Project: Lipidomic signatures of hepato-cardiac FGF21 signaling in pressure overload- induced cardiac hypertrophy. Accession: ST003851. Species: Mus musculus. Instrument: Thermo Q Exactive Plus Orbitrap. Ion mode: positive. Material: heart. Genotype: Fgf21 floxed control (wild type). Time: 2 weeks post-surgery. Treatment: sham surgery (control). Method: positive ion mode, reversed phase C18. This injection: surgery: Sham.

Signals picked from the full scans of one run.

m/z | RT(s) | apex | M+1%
225.209 | 770 | 2.2e5 | -
211.193 | 771 | 1.8e5 | -
808.667 | 772 | 4.3e5 | 55
790.654 | 773 | 1.0e5 | 60
642.567 | 773 | 8.0e4 | -
667.643 | 774 | 9.3e4 | -
628.552 | 775 | 8.8e4 | -
796.586 | 778 | 7.1e5 | 51
592.567 | 778 | 4.0e5 | 40
856.681 | 778 | 3.3e5 | 68
828.650 | 778 | 2.5e5 | 60
574.556 | 778 | 2.0e5 | 39
855.661 | 778 | 1.4e5 | 61
1333.834 | 778 | 1.4e5 | 75
818.568 | 778 | 1.2e5 | -
833.606 | 778 | 1.1e5 | -
793.613 | 779 | 2.8e5 | 54
870.697 | 779 | 2.5e5 | 70
869.677 | 779 | 2.5e5 | 61
898.729 | 779 | 2.0e5 | 64
346.222 | 779 | 1.4e5 | -
912.744 | 779 | 1.3e5 | 65
782.651 | 779 | 1.3e5 | -
1311.852 | 779 | 8.1e4 | 70
641.512 | 780 | 1.2e5 | 48
676.551 | 780 | 8.3e4 | -
613.930 | 780 | 8.2e4 | -
795.635 | 781 | 1.5e6 | 45
644.598 | 781 | 5.5e5 | 41
822.601 | 781 | 2.6e5 | 55
626.587 | 781 | 2.5e5 | 41
853.677 | 781 | 2.1e5 | 53
822.655 | 781 | 1.0e5 | -
781.617 | 781 | 9.0e4 | -
702.651 | 781 | 8.0e4 | -
831.695 | 782 | 2.1e6 | 49
752.583 | 782 | 3.0e5 | 54
835.666 | 782 | 1.4e5 | 54
780.614 | 782 | 9.5e4 | -
772.587 | 783 | 1.8e6 | 41
813.684 | 783 | 1.6e6 | 50
794.568 | 783 | 2.3e5 | 53
153.138 | 783 | 1.4e5 | -
876.648 | 783 | 1.3e5 | 58
390.248 | 783 | 1.2e5 | -
827.661 | 783 | 8.6e4 | -
420.259 | 783 | 8.6e4 | -
805.679 | 784 | 9.6e5 | 47
568.566 | 784 | 4.9e5 | -
354.284 | 784 | 3.1e5 | -
623.620 | 784 | 2.9e5 | 34
167.154 | 786 | 8.4e5 | -
636.557 | 786 | 5.0e5 | 45
600.520 | 786 | 4.9e5 | -
599.503 | 786 | 3.4e5 | 35
610.625 | 786 | 2.8e5 | 35
756.591 | 786 | 2.7e5 | 50
486.355 | 786 | 2.3e5 | -
1204.777 | 786 | 2.0e5 | 61
366.248 | 786 | 1.2e5 | -
748.261 | 786 | 1.2e5 | -
378.248 | 786 | 1.1e5 | -
556.442 | 786 | 1.1e5 | -
515.424 | 786 | 9.4e4 | -
777.562 | 786 | 9.3e4 | -
634.453 | 786 | 7.9e4 | -
380.337 | 786 | 7.9e4 | -
874.668 | 788 | 1.8e6 | 59
565.567 | 788 | 1.6e6 | 35
776.617 | 788 | 1.3e6 | 44
746.606 | 788 | 1.1e6 | 51
662.572 | 788 | 8.1e5 | -
742.575 | 788 | 2.7e5 | -
872.677 | 788 | 2.5e5 | -
798.602 | 788 | 2.4e5 | -
424.363 | 788 | 1.9e5 | -
468.389 | 788 | 1.8e5 | -
570.458 | 788 | 1.6e5 | -
1187.750 | 788 | 1.6e5 | 71
512.415 | 788 | 1.5e5 | -
540.447 | 788 | 1.1e5 | -
562.403 | 788 | 9.8e4 | -
600.468 | 788 | 9.6e4 | -
502.373 | 788 | 8.7e4 | -
590.426 | 788 | 8.5e4 | -
460.327 | 788 | 8.2e4 | -
404.300 | 788 | 7.9e4 | -
772.622 | 790 | 2.8e6 | 48
652.672 | 790 | 1.9e6 | 46
762.602 | 790 | 1.3e6 | 45
666.687 | 790 | 1.1e6 | 45
806.570 | 790 | 1.0e6 | 59
759.638 | 790 | 9.8e5 | -
825.683 | 790 | 9.8e5 | 54
891.694 | 790 | 6.8e5 | -
734.570 | 790 | 6.4e5 | 42
811.668 | 790 | 5.6e5 | 59
758.570 | 790 | 5.6e5 | 44
864.647 | 790 | 4.4e5 | 57
482.405 | 790 | 2.8e5 | -
690.567 | 790 | 2.7e5 | -
438.378 | 790 | 2.6e5 | -
846.669 | 790 | 2.5e5 | 57
786.657 | 790 | 2.3e5 | -
526.431 | 790 | 2.2e5 | -
791.626 | 790 | 2.0e5 | -
720.592 | 790 | 1.9e5 | -
784.586 | 790 | 1.7e5 | 53
818.640 | 790 | 1.5e5 | -
890.662 | 790 | 1.4e5 | -
614.484 | 790 | 1.4e5 | -
282.279 | 790 | 1.2e5 | -
584.473 | 790 | 1.1e5 | -
813.620 | 790 | 9.7e4 | -
504.353 | 790 | 8.2e4 | -
718.574 | 790 | 7.9e4 | -
400.378 | 790 | 7.9e4 | -
834.600 | 792 | 2.0e6 | 58
786.601 | 792 | 1.3e6 | 48
810.600 | 792 | 1.3e6 | 53
840.647 | 792 | 1.2e6 | 50
668.582 | 792 | 1.1e6 | 42
826.571 | 792 | 1.0e6 | 59
822.636 | 792 | 5.5e5 | 54
782.570 | 792 | 3.1e5 | 53
496.420 | 792 | 1.6e5 | -
792.590 | 792 | 1.5e5 | -
394.352 | 792 | 1.3e5 | -
476.321 | 792 | 1.3e5 | -
731.606 | 792 | 8.9e4 | -
612.592 | 795 | 5.0e5 | -
702.566 | 795 | 3.8e5 | 47
821.650 | 795 | 3.8e5 | -
792.553 | 795 | 2.1e5 | 59
452.394 | 795 | 1.6e5 | -
408.368 | 795 | 9.2e4 | -
430.280 | 795 | 7.7e4 | -
866.663 | 797 | 1.5e6 | 54
662.572 | 797 | 9.9e5 | -
341.304 | 797 | 6.9e5 | -
486.503 | 797 | 4.2e5 | 39
458.471 | 797 | 2.7e5 | 44
770.603 | 797 | 2.6e5 | -
369.428 | 797 | 2.1e5 | -
430.388 | 797 | 1.7e5 | -
714.587 | 797 | 1.4e5 | -
724.535 | 797 | 1.3e5 | -
501.408 | 797 | 1.2e5 | -
448.290 | 797 | 1.1e5 | -
392.287 | 797 | 1.1e5 | -
372.347 | 797 | 9.9e4 | -
487.392 | 797 | 9.9e4 | -
434.275 | 797 | 9.3e4 | -
460.290 | 797 | 9.3e4 | -
420.295 | 797 | 9.3e4 | -
162.128 | 797 | 9.2e4 | -
836.543 | 797 | 9.1e4 | -
267.159 | 797 | 8.4e4 | -
490.337 | 797 | 8.1e4 | -
422.275 | 797 | 7.7e4 | -
704.559 | 799 | 2.7e6 | 43
770.650 | 799 | 5.1e5 | -
828.586 | 799 | 4.3e5 | -
478.389 | 799 | 2.5e5 | 36
832.620 | 799 | 1.9e5 | -
796.621 | 799 | 1.6e5 | -
374.253 | 799 | 1.6e5 | -
450.357 | 799 | 1.5e5 | -
492.404 | 799 | 1.4e5 | -
396.456 | 799 | 9.5e4 | -
830.569 | 799 | 9.0e4 | -
416.373 | 799 | 8.6e4 | -
606.582 | 801 | 2.9e6 | -
722.630 | 801 | 2.6e6 | 45
706.598 | 801 | 2.0e6 | 45
708.614 | 801 | 1.5e6 | -
850.668 | 801 | 1.5e6 | 48
762.661 | 801 | 1.3e6 | 55
748.644 | 801 | 1.2e6 | 49
760.586 | 801 | 1.1e6 | 55
657.506 | 801 | 1.1e6 | -
753.560 | 801 | 5.8e5 | -
802.676 | 801 | 5.7e5 | -
734.625 | 801 | 5.6e5 | 48
719.593 | 801 | 3.2e5 | -
355.283 | 801 | 3.0e5 | -
916.678 | 803 | 1.2e6 | 55
828.646 | 803 | 6.7e5 | 50
824.613 | 803 | 5.5e5 | 66
718.611 | 803 | 4.3e5 | -
391.283 | 803 | 4.2e5 | -
371.315 | 803 | 3.6e5 | -
798.636 | 803 | 3.6e5 | -
877.687 | 803 | 2.1e5 | -
779.594 | 803 | 2.0e5 | -
794.605 | 803 | 1.1e5 | -
402.248 | 803 | 8.5e4 | -
327.007 | 805 | 8.6e4 | -
313.273 | 807 | 2.3e6 | -
732.591 | 807 | 2.0e6 | 46
760.645 | 807 | 1.5e6 | -
827.674 | 807 | 1.2e6 | -
819.692 | 807 | 9.0e5 | 51
514.534 | 807 | 5.9e5 | 42
845.721 | 807 | 5.7e5 | -
407.315 | 807 | 4.1e5 | -
542.566 | 807 | 2.7e5 | 39
696.650 | 807 | 2.2e5 | -
668.618 | 807 | 1.2e5 | -
284.331 | 807 | 1.1e5 | -
570.597 | 807 | 9.9e4 | -
352.305 | 807 | 8.7e4 | -
339.289 | 809 | 2.3e6 | -
822.640 | 809 | 9.7e5 | -
874.700 | 809 | 6.9e5 | 53
638.608 | 809 | 4.1e5 | -
812.615 | 809 | 2.5e5 | -
601.519 | 809 | 1.5e5 | -
290.159 | 809 | 1.2e5 | -
274.164 | 809 | 1.2e5 | -
297.242 | 809 | 8.9e4 | -
742.619 | 809 | 8.2e4 | -
839.699 | 811 | 1.8e6 | 53
808.623 | 811 | 9.0e5 | -
424.487 | 811 | 7.9e5 | 34
838.629 | 811 | 4.7e5 | 48
338.341 | 811 | 3.4e5 | 30
818.606 | 811 | 2.5e5 | -
872.637 | 811 | 1.8e5 | -
842.645 | 811 | 1.5e5 | -
512.503 | 811 | 1.1e5 | -
892.678 | 813 | 8.4e5 | 47
596.609 | 813 | 2.2e5 | -
695.499 | 813 | 9.4e4 | -
643.527 | 815 | 2.8e6 | 43
748.586 | 815 | 2.0e6 | -
337.273 | 815 | 1.4e6 | -
666.567 | 815 | 1.4e6 | 39
680.619 | 815 | 1.3e6 | -
603.535 | 815 | 1.2e6 | -
754.598 | 815 | 8.6e5 | -
866.663 | 815 | 8.1e5 | -
630.619 | 815 | 5.9e5 | 45
846.621 | 815 | 4.2e5 | 50
669.540 | 815 | 2.8e5 | -
762.637 | 815 | 2.5e5 | -
358.367 | 815 | 1.4e5 | -
386.253 | 815 | 1.0e5 | -
432.280 | 815 | 1.0e5 | -
758.606 | 817 | 2.1e6 | -
604.603 | 817 | 4.6e5 | 48
694.599 | 817 | 2.5e5 | -
756.635 | 817 | 1.8e5 | -
460.268 | 817 | 9.4e4 | -
707.703 | 820 | 1.8e6 | -
721.718 | 820 | 1.3e6 | -
678.651 | 820 | 1.2e6 | -
868.679 | 820 | 1.1e6 | 58
800.617 | 820 | 5.0e5 | -
838.688 | 820 | 2.6e5 | -
744.591 | 820 | 2.1e5 | -
851.636 | 820 | 1.9e5 | -
162.127 | 820 | 7.8e4 | -
842.662 | 822 | 2.1e6 | 50
718.598 | 822 | 1.5e6 | -
692.583 | 822 | 1.4e6 | 46
722.527 | 822 | 1.3e6 | -
640.624 | 822 | 1.2e6 | -
760.645 | 822 | 6.9e5 | -
811.667 | 822 | 4.8e5 | -
724.534 | 822 | 1.8e5 | -
464.322 | 822 | 8.0e4 | -
698.630 | 824 | 2.1e6 | -
704.583 | 824 | 1.3e6 | -
721.507 | 824 | 2.7e5 | 49
849.681 | 824 | 1.6e5 | -
730.598 | 826 | 2.5e6 | 48
833.710 | 826 | 1.6e6 | 53
772.645 | 826 | 8.4e5 | -
902.699 | 826 | 6.9e5 | 55
707.491 | 826 | 1.8e5 | -
839.639 | 826 | 1.7e5 | -
582.593 | 826 | 1.1e5 | -
168.102 | 826 | 8.7e4 | -
724.646 | 828 | 2.8e6 | 49
739.664 | 828 | 1.9e6 | -
812.697 | 828 | 1.7e6 | -
680.703 | 828 | 1.3e6 | 42
710.630 | 828 | 1.2e6 | -
832.621 | 828 | 1.1e6 | -
593.598 | 828 | 1.1e6 | 37
808.622 | 828 | 1.0e6 | 50
756.614 | 828 | 7.3e5 | 50
694.718 | 828 | 7.1e5 | 40
723.531 | 828 | 6.3e5 | -
596.597 | 828 | 5.0e5 | 47
830.663 | 828 | 4.5e5 | 42
355.284 | 828 | 4.4e5 | -
876.684 | 828 | 3.5e5 | -
752.640 | 828 | 2.5e5 | -
804.648 | 828 | 2.3e5 | -
651.651 | 828 | 1.9e5 | -
522.597 | 828 | 1.2e5 | -
182.190 | 828 | 8.2e4 | -
666.640 | 830 | 1.1e6 | 48
831.694 | 830 | 8.9e5 | 49
708.512 | 830 | 7.7e5 | 52
736.543 | 830 | 3.8e5 | 52
639.659 | 830 | 2.8e5 | -
694.496 | 830 | 2.0e5 | -
383.315 | 832 | 1.6e6 | -
701.511 | 832 | 1.4e6 | -
694.596 | 832 | 1.4e6 | -
778.655 | 832 | 1.2e6 | 43
740.640 | 832 | 2.9e5 | -
180.138 | 832 | 1.8e5 | -
358.258 | 832 | 1.4e5 | -
208.133 | 832 | 1.4e5 | -
704.516 | 832 | 1.3e5 | -
356.243 | 832 | 1.2e5 | -
196.133 | 832 | 1.2e5 | -
742.619 | 832 | 9.3e4 | -
668.694 | 832 | 8.2e4 | -
386.289 | 832 | 8.2e4 | -
169.133 | 832 | 7.8e4 | -
330.264 | 832 | 7.8e4 | -
820.663 | 834 | 2.1e6 | -
810.637 | 834 | 6.0e5 | 61
176.139 | 834 | 1.7e5 | -
258.279 | 834 | 1.3e5 | -
251.196 | 834 | 9.9e4 | -
760.644 | 836 | 2.4e6 | 54
747.624 | 836 | 2.0e6 | -
737.569 | 836 | 1.5e6 | -
720.613 | 836 | 7.0e5 | -
680.481 | 836 | 6.6e5 | 39
834.636 | 836 | 4.1e5 | -
780.589 | 836 | 2.6e5 | -
802.669 | 839 | 1.5e6 | 41
624.640 | 839 | 1.3e6 | 40
721.718 | 839 | 1.3e6 | -
804.702 | 839 | 8.0e5 | -
638.656 | 839 | 6.8e5 | -
918.694 | 839 | 6.2e5 | 55
856.678 | 839 | 3.9e5 | 54
784.622 | 839 | 3.0e5 | -
878.699 | 839 | 2.4e5 | 59
824.650 | 839 | 1.1e5 | -
334.221 | 839 | 9.8e4 | -
677.676 | 839 | 8.8e4 | -
841.714 | 841 | 2.3e6 | 50
798.662 | 841 | 1.5e6 | 55
537.535 | 841 | 8.9e5 | 31
784.645 | 841 | 7.5e5 | -
760.623 | 841 | 7.1e5 | -
826.690 | 841 | 7.0e5 | -
840.704 | 841 | 5.0e5 | -
852.684 | 841 | 4.7e5 | 43
642.567 | 841 | 4.3e5 | 38
778.590 | 841 | 4.1e5 | -
313.273 | 841 | 3.2e5 | -
696.650 | 841 | 9.5e4 | -
184.073 | 843 | 2.2e6 | -
786.639 | 843 | 1.8e6 | -
668.582 | 843 | 1.2e6 | 40
785.621 | 843 | 8.6e5 | -
341.304 | 843 | 7.8e5 | -
339.289 | 843 | 7.8e5 | -
666.639 | 843 | 6.7e5 | -
874.755 | 843 | 6.0e5 | -
854.701 | 843 | 3.3e5 | -
540.535 | 843 | 1.5e5 | -
275.277 | 843 | 1.1e5 | -
818.663 | 845 | 9.4e5 | 65
550.628 | 845 | 4.2e5 | 41
676.672 | 845 | 1.7e5 | -
854.657 | 845 | 1.6e5 | -
589.567 | 845 | 1.4e5 | -
782.570 | 845 | 9.0e4 | -
720.614 | 847 | 2.9e6 | 45
736.646 | 847 | 2.4e6 | 49
706.683 | 847 | 1.9e6 | -
670.611 | 847 | 1.6e6 | -
894.695 | 847 | 9.2e5 | 53
692.667 | 847 | 9.1e5 | -
779.696 | 847 | 5.1e5 | -
874.653 | 847 | 4.7e5 | 60
920.708 | 847 | 1.6e5 | -
198.149 | 847 | 8.6e4 | -
680.667 | 849 | 2.6e6 | -
762.661 | 849 | 1.1e6 | 51
473.264 | 849 | 1.5e5 | -
378.248 | 849 | 1.4e5 | -
366.248 | 849 | 1.3e5 | -
784.666 | 849 | 1.3e5 | -
364.232 | 849 | 1.2e5 | -
460.269 | 849 | 1.2e5 | -
802.634 | 851 | 7.5e5 | 49
1054.784 | 851 | 2.2e5 | -
520.348 | 851 | 7.9e4 | -
